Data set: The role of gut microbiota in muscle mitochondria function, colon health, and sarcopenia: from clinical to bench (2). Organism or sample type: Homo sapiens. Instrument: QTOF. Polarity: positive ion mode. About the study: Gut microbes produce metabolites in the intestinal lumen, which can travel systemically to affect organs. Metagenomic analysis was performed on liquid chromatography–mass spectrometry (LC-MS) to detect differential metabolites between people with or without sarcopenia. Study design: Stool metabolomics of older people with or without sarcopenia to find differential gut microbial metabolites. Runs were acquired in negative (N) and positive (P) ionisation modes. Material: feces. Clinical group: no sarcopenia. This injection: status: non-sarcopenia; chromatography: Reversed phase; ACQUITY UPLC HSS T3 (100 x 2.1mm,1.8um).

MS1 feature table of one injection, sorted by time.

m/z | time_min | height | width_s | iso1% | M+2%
279.0 | 12.12 | 7.5e2 | 2 | - | -
421.0 | 12.13 | 2.3e3 | 2 | - | -
323.0 | 12.13 | 2.1e3 | 2 | - | -
381.3 | 12.13 | 5.8e2 | 16 | - | -
86.0 | 12.13 | 3.6e2 | 6 | - | -
282.0 | 12.14 | 1.0e3 | 2 | - | -
481.0 | 12.14 | 8.4e2 | 2 | - | -
83.0 | 12.14 | 7.6e2 | 2 | - | -
436.9 | 12.14 | 4.8e2 | 13 | - | -
399.0 | 12.15 | 1.7e3 | 2 | 22 | -
579.0 | 12.15 | 6.5e2 | 7 | - | -
298.0 | 12.15 | 2.4e3 | 5 | 15 | -
315.0 | 12.15 | 1.2e3 | 4 | - | -
159.0 | 12.15 | 1.2e3 | 12 | - | -
557.0 | 12.15 | 1.1e3 | 2 | - | -
457.3 | 12.15 | 8.6e2 | 4 | - | -
418.9 | 12.15 | 7.7e2 | 4 | - | -
354.9 | 12.15 | 7.1e2 | 6 | - | -
343.0 | 12.15 | 3.1e2 | 5 | - | -
261.0 | 12.16 | 1.7e3 | 4 | - | -
730.9 | 12.16 | 1.2e3 | 3 | - | -
654.9 | 12.16 | 1.2e3 | 4 | - | -
316.0 | 12.16 | 6.4e2 | 5 | - | -
175.0 | 12.16 | 6.4e2 | 5 | - | -
434.9 | 12.16 | 4.6e2 | 4 | - | -
576.9 | 12.16 | 4.2e2 | 2 | - | -
512.9 | 12.16 | 4.0e2 | 4 | - | -
812.9 | 12.16 | 2.9e2 | 2 | - | -
590.9 | 12.17 | 7.1e2 | 4 | - | -
200.0 | 12.17 | 3.3e2 | 3 | - | -
72.0 | 12.17 | 2.6e2 | 3 | - | -
160.0 | 12.18 | 1.4e3 | 8 | - | -
276.9 | 12.18 | 1.2e3 | 6 | - | -
356.9 | 12.19 | 7.4e2 | 9 | - | -
199.0 | 12.19 | 7.2e2 | 4 | - | -
103.0 | 12.19 | 5.3e2 | 15 | - | -
141.0 | 12.19 | 4.2e2 | 5 | - | -
514.9 | 12.19 | 3.9e2 | 4 | - | -
292.9 | 12.19 | 3.2e2 | 3 | - | -
374.9 | 12.21 | 5.7e2 | 11 | - | -
456.9 | 12.23 | 3.6e2 | 9 | - | -
279.0 | 12.25 | 4.3e2 | 11 | - | -
216.9 | 12.26 | 2.9e2 | 4 | - | -
94.0 | 12.28 | 4.4e2 | 8 | - | -
263.0 | 12.30 | 2.4e3 | 11 | - | -
83.0 | 12.31 | 2.7e2 | 5 | - | -
130.2 | 12.33 | 2.8e2 | 4 | - | -
186.1 | 12.35 | 3.0e2 | 5 | - | -
105.0 | 12.36 | 1.1e3 | 11 | - | -
74.9 | 12.40 | 4.5e2 | 3 | - | -
163.1 | 12.40 | 1.4e3 | 18 | - | -
116.0 | 12.40 | 4.8e2 | 3 | - | -
80.9 | 12.40 | 4.4e2 | 3 | - | -
87.0 | 12.41 | 9.7e2 | 10 | - | -
107.1 | 12.42 | 5.2e2 | 17 | - | -
89.1 | 12.43 | 5.4e2 | 19 | - | -
205.1 | 12.45 | 3.8e2 | 12 | - | -
159.0 | 12.47 | 6.3e2 | 6 | - | -
263.0 | 12.49 | 3.0e2 | 2 | - | -
175.0 | 12.49 | 2.7e2 | 3 | - | -
257.0 | 12.50 | 1.7e3 | 13 | - | -
339.0 | 12.50 | 3.8e2 | 5 | - | -
159.0 | 12.54 | 7.8e2 | 5 | - | -
130.2 | 12.55 | 3.3e2 | 4 | - | -
100.1 | 12.55 | 3.3e2 | 11 | - | -
116.0 | 12.55 | 3.0e2 | 4 | - | -
83.0 | 12.59 | 3.1e2 | 4 | - | -
175.0 | 12.59 | 3.0e2 | 6 | - | -
103.0 | 12.59 | 2.7e2 | 10 | - | -
159.0 | 12.63 | 7.2e2 | 5 | - | -
72.0 | 12.63 | 2.9e2 | 8 | - | -
143.0 | 12.64 | 1.4e3 | 18 | - | -
108.0 | 12.65 | 4.0e2 | 17 | - | -
69.5 | 12.66 | 2.9e2 | 4 | - | -
160.0 | 12.67 | 3.8e2 | 7 | - | -
100.1 | 12.69 | 2.5e2 | 4 | - | -
195.0 | 12.83 | 4.0e2 | 28 | - | -
219.0 | 12.84 | 4.3e2 | 14 | - | -
177.9 | 12.86 | 1.7e3 | 28 | - | -
160.0 | 12.86 | 2.7e2 | 5 | - | -
136.9 | 12.87 | 1.1e3 | 31 | - | -
159.0 | 12.91 | 4.6e2 | 6 | - | -
94.0 | 12.92 | 4.3e2 | 57 | - | -
114.0 | 12.94 | 1.0e3 | 20 | - | -
145.0 | 12.94 | 7.1e2 | 40 | - | -
160.0 | 12.96 | 3.7e2 | 3 | - | -
108.5 | 12.99 | 2.4e2 | 3 | - | -
116.4 | 13.00 | 5.7e2 | 27 | - | -
159.0 | 13.01 | 1.1e3 | 4 | - | -
81.9 | 13.01 | 3.4e2 | 11 | - | -
218.9 | 13.02 | 4.1e2 | 71 | - | -
143.0 | 13.04 | 1.1e3 | 21 | - | -
172.0 | 13.04 | 3.0e2 | 5 | - | -
74.9 | 13.04 | 2.8e2 | 7 | - | -
106.0 | 13.04 | 1.7e3 | 46 | - | -
141.0 | 13.04 | 3.2e2 | 7 | - | -
61.5 | 13.04 | 3.1e2 | 5 | - | -
234.9 | 13.05 | 3.8e2 | 11 | - | -
71.9 | 13.05 | 3.3e2 | 7 | - | -
159.0 | 13.08 | 1.4e3 | 3 | - | -
